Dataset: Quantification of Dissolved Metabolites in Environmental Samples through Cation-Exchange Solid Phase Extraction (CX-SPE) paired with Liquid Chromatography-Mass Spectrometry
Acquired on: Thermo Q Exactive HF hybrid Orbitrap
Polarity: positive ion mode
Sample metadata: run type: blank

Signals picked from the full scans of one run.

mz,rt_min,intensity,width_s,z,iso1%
272.152,8.91,1.9e4,46,-,-
606.141,8.94,3.6e4,9,-,-
256.108,8.94,2.8e4,9,-,-
420.108,8.94,2.5e4,9,-,-
227.226,8.94,2.2e4,22,-,-
189.020,8.94,2.1e4,15,-,-
525.654,8.95,2.6e4,8,-,-
350.612,8.95,2.4e4,14,-,-
180.102,8.95,2.3e4,41,-,-
96.058,8.95,1.7e4,8,-,-
224.092,8.95,1.5e4,8,-,-
403.234,8.95,1.5e4,8,-,-
252.049,8.97,8.1e4,44,-,-
183.966,8.97,6.5e4,10,-,-
395.053,8.97,5.4e4,12,-,-
91.042,8.97,2.0e4,6,-,-
315.301,8.97,1.5e4,12,-,-
355.935,8.98,3.0e4,22,-,-
136.971,8.98,2.5e4,22,-,-
209.154,8.98,1.5e4,4,-,-
222.113,8.98,1.5e4,10,-,-
106.053,9.00,4.9e4,7,-,-
140.034,9.00,4.5e4,14,-,-
138.969,9.00,2.7e4,27,-,-
551.211,9.00,2.6e4,17,2,66
146.081,9.00,2.3e4,8,-,-
397.974,9.00,2.3e4,14,-,-
122.060,9.00,1.9e4,8,-,-
486.020,9.00,1.6e4,8,-,-
448.165,9.03,3.2e4,50,-,-
313.997,9.03,1.9e4,5,-,-
168.066,9.03,1.9e4,17,-,-
136.076,9.05,2.9e4,38,-,-
379.592,9.05,2.2e4,12,-,-
361.603,9.05,2.1e4,8,-,-
158.097,9.05,1.7e4,9,-,-
140.071,9.05,1.7e4,8,-,-
389.601,9.05,1.6e4,7,-,-
178.987,9.05,1.5e4,19,-,-
236.082,9.06,6.1e4,101,-,-
